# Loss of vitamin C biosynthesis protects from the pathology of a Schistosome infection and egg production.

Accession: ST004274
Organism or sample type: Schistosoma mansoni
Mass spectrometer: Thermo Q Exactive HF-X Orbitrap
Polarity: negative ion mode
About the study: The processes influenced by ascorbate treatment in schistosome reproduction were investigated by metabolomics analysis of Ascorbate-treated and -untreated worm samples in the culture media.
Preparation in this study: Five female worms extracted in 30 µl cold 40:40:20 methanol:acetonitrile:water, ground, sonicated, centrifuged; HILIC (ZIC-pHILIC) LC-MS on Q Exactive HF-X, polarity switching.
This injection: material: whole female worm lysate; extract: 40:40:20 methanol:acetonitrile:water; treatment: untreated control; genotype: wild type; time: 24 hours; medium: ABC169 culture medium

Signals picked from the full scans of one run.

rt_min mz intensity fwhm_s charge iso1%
5.24 114.056 4.0e5 40 - -
5.24 169.098 3.7e5 8 - -
5.24 196.073 3.7e5 9 - -
5.24 144.066 3.2e5 14 - -
5.24 237.095 3.2e5 14 - -
5.24 283.164 2.9e5 9 - -
5.24 280.140 2.8e5 5 - -
5.24 288.077 2.5e5 9 - -
5.24 158.989 2.3e5 106 - -
5.24 207.051 2.2e5 35 - -
5.24 226.075 1.9e5 7 - -
5.24 138.020 1.9e5 32 - -
5.24 156.994 1.6e5 8 - -
5.24 239.096 1.4e5 12 - -
5.26 242.101 7.4e5 8 - -
5.26 131.084 5.8e5 22 - -
5.26 174.002 2.6e5 7 - -
5.26 239.077 2.3e5 5 - -
5.26 95.025 1.8e5 17 - -
5.28 173.093 6.7e5 16 - -
5.28 181.051 3.2e5 10 - -
5.28 142.051 3.1e5 10 - -
5.28 213.150 2.6e5 8 - -
5.30 349.105 4.1e5 9 - -
5.30 151.040 3.0e5 10 - -
5.30 129.019 2.6e5 6 - -
5.30 176.136 1.9e5 20 - -
5.31 187.044 2.8e6 5 - -
5.31 201.038 2.6e6 9 - -
5.31 177.096 1.6e6 26 - -
5.31 171.027 1.5e6 19 - -
5.31 217.012 1.1e6 6 - -
5.31 219.068 9.3e5 9 - -
5.31 132.091 6.5e5 16 - -
5.31 218.072 3.7e5 3 - -
5.33 130.092 4.8e5 11 - -
5.33 102.020 4.2e5 31 - -
5.35 255.309 2.5e5 34 - -
5.37 130.114 1.9e6 23 - -
5.37 88.012 4.6e5 8 - -
5.37 185.118 3.8e5 10 - -
5.37 131.093 3.6e5 14 - -
5.37 130.075 3.3e5 9 - -
5.37 72.993 2.4e5 9 - -
5.37 72.511 2.3e5 7 - -
5.39 212.060 2.5e6 11 - -
5.39 71.014 8.7e5 6 - -
5.39 89.246 5.9e5 7 - -
5.41 186.994 1.1e6 17 - -
5.41 122.025 4.6e5 40 - -
5.45 171.103 1.6e6 50 - -
5.45 206.994 1.5e6 12 - -
5.45 199.038 7.7e5 14 - -
5.45 247.014 6.8e5 10 - -
5.45 88.040 6.7e5 17 - -
5.45 222.968 6.5e5 12 - -
5.45 114.024 5.9e5 7 - -
5.45 255.239 5.1e5 9 - -
5.47 115.021 2.3e6 12 - -
5.47 94.987 8.6e5 12 - -
5.47 89.721 7.8e5 16 - -
5.47 300.491 7.4e5 16 - -
5.48 179.056 2.5e6 15 - -
5.48 135.045 1.9e6 40 - -
5.48 225.390 1.4e6 11 - -
5.48 221.012 1.3e6 8 - -
5.48 90.043 6.5e5 12 - -
5.48 199.072 5.9e5 11 - -
5.50 71.014 1.5e6 6 - -
5.50 77.816 4.8e5 18 - -
5.52 88.335 9.0e5 14 - -
5.52 124.040 8.4e5 14 - -
5.52 79.959 6.4e5 9 - -
5.52 77.828 6.0e5 19 - -
5.52 77.873 5.9e5 18 - -
5.52 131.035 5.6e5 16 - -
5.54 95.980 3.1e6 15 - -
5.54 447.090 2.2e6 8 - -
5.54 371.035 1.6e6 9 - -
5.54 81.953 1.3e6 15 - -
5.54 229.135 1.2e6 16 - -
5.54 228.925 1.1e6 12 - -
5.54 181.072 6.2e5 25 - -
5.54 269.212 6.0e5 49 - -
5.54 112.999 4.5e5 57 - -
5.56 111.947 3.0e6 12 - -
5.58 92.051 1.2e6 9 - -
5.58 325.071 1.1e6 10 - -
5.58 103.040 9.7e5 42 - -
5.62 237.097 1.9e6 7 - -
5.62 83.025 7.2e5 6 - -
5.62 192.067 4.4e5 44 - -
5.63 101.024 1.9e6 57 - -
5.63 129.092 2.7e5 18 - -
5.65 286.062 1.6e6 5 - -
5.65 311.056 1.1e6 7 - -
5.65 335.068 5.1e5 6 - -
5.65 247.014 4.6e5 6 - -
5.65 237.123 3.7e5 15 - -
5.67 319.094 1.8e6 9 - -
5.67 129.032 2.8e5 14 - -
5.69 160.842 5.9e5 8 - -
5.69 119.037 3.9e5 15 - -
5.69 241.217 3.9e5 25 - -
5.69 116.049 3.2e5 6 - -
5.69 217.083 3.1e5 5 - -
5.69 255.309 2.7e5 17 - -
5.69 77.885 2.5e5 5 - -
5.71 513.145 2.1e6 10 1 19
5.71 79.957 1.8e6 8 - -
5.71 238.163 7.9e5 12 - -
5.71 116.035 6.3e5 17 - -
5.71 300.493 5.0e5 14 - -
5.71 240.133 4.3e5 7 - -
5.71 239.156 2.7e5 6 - -
5.73 136.008 7.3e5 8 - -
5.73 93.973 5.2e5 7 - -
5.73 297.243 5.1e5 15 - -
5.73 225.393 4.9e5 10 - -
5.73 234.108 4.8e5 9 - -
5.73 193.065 4.2e5 8 - -
5.73 74.025 4.1e5 41 - -
5.73 111.020 4.0e5 12 - -
5.73 171.078 3.5e5 9 - -
5.73 112.052 2.8e5 12 - -
5.73 159.103 2.4e5 10 - -
5.73 191.049 2.3e5 9 - -
5.75 89.026 2.3e6 5 - -
5.75 427.139 1.7e6 9 - -
5.75 189.044 1.2e6 22 - -
5.75 453.166 8.8e5 7 - -
5.75 137.024 7.0e5 11 - -
5.75 494.193 4.7e5 7 - -
5.75 106.981 4.6e5 11 - -
5.75 203.086 2.7e5 9 - -
5.77 303.053 3.0e6 5 - -
5.77 99.009 2.2e6 6 - -
5.77 286.062 1.9e6 7 - -
5.77 75.009 1.6e6 14 - -
5.77 175.072 9.3e5 11 - -
5.77 124.991 6.0e5 3 - -
5.77 145.062 4.3e5 3 - -
5.77 337.045 2.9e5 8 - -
5.79 174.017 3.1e6 6 - -
5.79 179.056 2.2e6 8 - -
5.79 285.029 2.0e6 5 - -
5.79 146.046 1.4e6 7 - -
5.79 137.986 1.3e6 5 - -
5.79 144.030 1.3e6 9 - -
5.79 237.162 1.1e6 3 - -
5.79 170.997 7.7e5 6 - -
5.79 256.094 7.7e5 20 - -
5.79 242.078 7.5e5 11 - -
5.79 126.020 6.3e5 10 - -
5.79 173.082 3.2e5 8 - -
5.80 80.917 2.1e6 8 - -
5.80 293.014 1.8e6 7 - -
5.80 78.919 1.4e6 5 - -
5.80 448.179 6.5e5 12 - -
5.80 279.099 5.5e5 11 - -
5.80 316.071 4.7e5 8 - -
5.80 239.060 3.1e5 12 - -
5.80 306.077 2.6e5 12 - -
5.80 102.064 1.8e5 17 - -
5.82 376.118 9.0e5 20 - -
5.82 166.054 6.7e5 39 - -
5.82 371.036 2.1e5 14 - -
5.84 185.057 1.4e6 20 - -
5.84 134.895 1.4e6 10 - -
5.84 152.886 1.3e6 5 - -
5.84 169.834 6.5e5 11 - -
5.84 227.104 6.0e5 18 - -
5.84 118.900 5.5e5 8 - -
5.84 151.890 4.7e5 8 - -
5.84 152.872 3.5e5 25 - -
5.84 136.863 3.2e5 7 - -
5.84 189.046 3.0e5 10 - -
5.84 137.940 2.6e5 8 - -
5.84 166.009 2.6e5 7 - -
5.84 373.173 2.4e5 14 - -
5.84 171.041 2.1e5 17 - -
5.84 339.050 2.0e5 9 - -
5.84 178.051 1.8e5 7 - -
5.84 219.099 1.7e5 7 - -
5.84 174.934 1.6e5 7 - -
5.84 356.147 1.5e5 19 - -
5.84 156.001 1.3e5 6 - -
5.84 158.046 1.3e5 16 - -
5.84 142.020 1.2e5 9 - -
5.84 573.115 1.1e5 28 - -
5.86 245.114 2.4e6 16 - -
5.86 232.094 1.5e6 10 1 11
5.86 243.062 1.1e6 9 - -
5.86 311.024 9.3e5 36 - -
5.86 167.837 7.9e5 23 - -
5.86 164.012 6.4e5 17 - -
5.86 247.014 5.0e5 11 - -
5.86 185.118 4.9e5 31 - -
5.86 313.021 4.3e5 10 - -
5.86 199.038 3.4e5 7 - -
5.86 134.866 3.2e5 8 - -
5.86 169.098 3.0e5 15 - -
5.86 94.964 2.5e5 12 - -
5.86 116.069 2.4e5 9 - -
5.86 283.192 2.4e5 25 - -
5.86 217.030 2.3e5 9 - -
5.86 82.030 2.2e5 7 - -
5.86 153.887 2.2e5 6 - -
5.86 158.871 2.2e5 11 - -
5.86 187.061 2.1e5 17 - -
5.86 281.091 2.1e5 6 - -
5.86 339.000 1.9e5 5 - -
5.88 385.975 3.8e5 48 - -
5.88 153.030 2.8e5 14 - -
5.88 143.108 2.5e5 10 - -
5.88 255.159 1.7e5 18 - -
5.90 171.066 1.8e6 10 1 10
5.90 152.886 1.0e6 3 - -
5.90 332.146 8.1e5 18 - -
5.90 127.076 5.1e5 10 - -
5.90 174.964 4.3e5 10 - -
5.90 150.042 3.8e5 9 - -
5.90 152.029 3.7e5 19 - -
5.90 438.134 3.3e5 12 - -
5.90 173.057 3.0e5 6 - -
5.90 125.899 2.6e5 49 - -
5.90 198.954 2.6e5 9 - -
5.90 131.046 2.5e5 19 - -
5.90 481.161 2.2e5 10 - -
5.90 154.869 2.0e5 22 - -
5.90 275.071 1.9e5 8 - -
5.90 316.151 1.7e5 17 - -
5.90 111.009 1.6e5 19 - -
5.90 252.942 1.6e5 10 - -
5.90 176.961 1.5e5 11 - -
5.90 234.981 1.1e5 17 - -
5.90 96.952 1.1e5 9 - -
5.92 229.083 2.5e6 15 1 13
5.92 333.079 1.0e6 5 - -
5.92 94.963 5.9e5 6 - -
5.92 195.811 5.7e5 7 - -
5.92 110.899 5.4e5 28 - -
5.92 241.094 5.4e5 9 - -
5.92 152.048 5.1e5 8 - -
5.92 172.958 4.5e5 9 - -
5.92 141.067 4.5e5 15 - -
5.92 161.057 4.4e5 17 - -
5.92 277.071 3.7e5 11 - -
5.92 95.980 3.6e5 8 - -
5.92 248.054 3.6e5 22 - -
5.92 152.939 2.5e5 7 - -
5.92 159.066 2.4e5 43 - -
5.92 185.155 1.9e5 9 - -
5.92 184.020 1.8e5 9 - -
5.92 136.011 1.4e5 15 - -
5.92 132.946 1.4e5 22 - -
5.92 267.072 1.1e5 8 - -
5.92 148.046 1.1e5 24 - -
5.92 268.105 1.0e5 16 - -
5.94 187.097 9.4e5 19 1 9
5.94 88.004 6.3e5 15 - -
5.94 196.065 6.0e5 22 - -
5.94 98.025 5.6e5 42 - -
5.94 73.029 5.3e5 29 - -
5.94 239.004 4.5e5 10 - -
5.94 302.136 3.4e5 11 - -
5.94 202.083 2.1e5 15 - -
5.94 96.009 2.1e5 42 - -
5.94 112.896 1.7e5 19 - -
5.94 211.084 1.2e5 8 - -
5.96 94.925 1.5e6 23 - -
5.96 108.902 9.4e5 26 - -
5.96 162.839 6.9e5 8 - -
5.96 112.999 6.1e5 33 - -
5.96 122.976 4.8e5 7 - -
5.96 246.118 2.3e5 14 - -
5.96 164.836 2.0e5 24 - -
5.96 126.031 1.5e5 22 - -
5.96 156.030 1.5e5 18 - -
5.96 70.946 1.1e5 10 - -
5.97 246.057 9.8e5 23 - -
5.97 136.863 2.6e5 17 - -
5.97 126.998 1.8e5 17 - -
5.97 238.108 1.5e5 26 - -
5.97 140.035 1.4e5 40 - -
5.97 201.113 1.4e5 6 - -
5.97 283.069 1.1e5 10 - -
5.99 158.082 2.5e5 19 - -
5.99 185.082 2.2e5 32 - -
5.99 72.943 1.4e5 14 - -
5.99 118.023 1.3e5 16 - -
5.99 118.992 1.3e5 16 - -
5.99 413.168 1.0e5 15 - -
6.01 164.039 4.5e5 22 - -
6.01 126.017 4.4e5 40 - -
6.01 125.001 4.1e5 20 - -
6.01 150.033 2.1e5 17 - -
6.01 171.832 1.8e5 12 - -
6.01 157.062 1.6e5 36 - -
6.01 291.210 1.2e5 15 - -
6.03 167.021 1.6e6 12 - -
6.03 145.050 3.6e5 19 - -
6.03 309.171 2.2e5 23 - -
6.03 290.088 2.1e5 26 - -
6.03 146.082 1.9e5 10 - -
6.03 144.045 1.4e5 19 - -
6.05 102.020 1.0e6 26 - -
6.05 402.117 9.7e5 18 - -
6.05 273.125 7.6e5 9 - -
6.05 137.072 2.7e5 10 - -
6.05 165.040 1.9e5 15 - -
6.05 191.056 1.9e5 26 - -
6.05 364.155 1.6e5 5 - -
6.05 354.131 1.6e5 7 - -
6.05 294.069 1.5e5 16 - -
6.05 319.241 1.1e5 15 - -
6.05 362.103 1.1e5 5 - -
6.07 92.928 2.1e6 23 - -
6.07 117.019 2.0e6 25 - -
6.07 351.102 9.2e5 11 1 16
6.07 123.902 8.2e5 32 - -
6.07 94.990 6.6e5 22 - -
6.07 96.988 4.0e5 11 - -
6.07 83.025 2.9e5 9 - -
6.07 225.392 2.8e5 32 - -
6.07 158.061 2.2e5 19 - -
6.07 176.072 1.7e5 26 - -
6.07 255.225 1.5e5 12 - -
6.07 287.052 1.4e5 12 - -
6.09 98.967 2.9e6 7 - -
6.09 112.985 9.4e5 49 - -
6.09 88.004 7.7e5 19 - -
6.09 144.992 2.6e5 8 - -
6.09 96.922 2.5e5 19 - -
6.09 144.066 2.1e5 33 - -
6.09 146.025 1.8e5 44 - -
6.09 127.897 1.2e5 20 - -
6.09 258.075 1.1e5 19 - -
6.11 114.033 1.7e6 16 - -
6.11 387.079 4.5e5 11 - -
6.11 184.984 4.2e5 30 - -
6.11 404.114 3.7e5 16 - -
6.11 257.240 3.4e5 44 - -
6.11 403.121 2.0e5 14 - -
6.11 227.165 1.3e5 48 - -
6.13 333.080 8.0e5 7 - -
6.13 199.805 6.1e5 6 - -
6.13 94.998 5.1e5 6 - -
6.13 447.090 3.8e5 5 - -
6.13 176.093 3.2e5 8 - -
6.13 269.249 2.4e5 31 - -
6.13 164.035 1.4e5 51 - -
6.13 84.991 1.2e5 15 - -
6.13 136.048 1.1e5 15 - -
6.13 341.064 1.1e5 9 - -
6.13 173.045 1.0e5 23 - -
6.13 173.118 1.0e5 9 - -
6.16 189.035 3.6e5 10 - -
6.16 72.993 2.8e5 27 - -
6.16 311.169 1.6e5 26 - -
6.16 172.062 1.0e5 18 - -
6.18 130.957 1.4e6 9 - -
6.18 132.868 1.2e6 11 - -
6.18 134.865 6.9e5 14 - -
6.18 116.048 6.7e5 5 - -
6.18 210.932 6.4e5 8 - -
6.18 162.982 3.9e5 33 - -
6.18 280.083 3.6e5 15 - -
6.18 136.891 3.5e5 7 - -
6.18 224.166 3.1e5 8 - -
6.18 157.050 2.5e5 27 - -
6.18 389.076 2.1e5 15 - -
6.18 293.176 1.7e5 24 - -
6.18 176.826 1.7e5 8 - -
6.18 155.071 1.7e5 7 - -
6.18 120.035 1.7e5 22 - -
6.18 116.934 1.5e5 25 - -
6.18 225.088 1.4e5 26 - -
6.20 208.935 1.6e6 9 - -
6.20 172.830 1.2e6 9 1 15
6.20 116.095 8.1e5 8 - -
6.20 255.035 3.3e5 11 - -
6.20 191.067 3.2e5 14 - -
6.20 140.072 2.4e5 9 - -
6.20 209.934 2.2e5 7 - -
6.20 263.055 1.9e5 14 - -
6.20 325.184 1.8e5 30 - -
6.20 117.069 1.6e5 25 - -
6.20 155.004 1.6e5 16 - -
6.20 128.072 1.6e5 22 - -
6.20 257.072 1.4e5 6 - -
6.20 330.919 1.3e5 5 - -
6.20 127.040 1.2e5 16 - -
6.20 405.119 1.1e5 18 - -
6.20 308.110 1.1e5 17 - -
6.22 116.069 5.5e5 12 - -
6.22 270.102 4.8e5 12 - -
6.22 189.035 3.5e5 5 - -
6.22 227.079 1.7e5 11 - -
6.22 94.030 1.6e5 32 - -
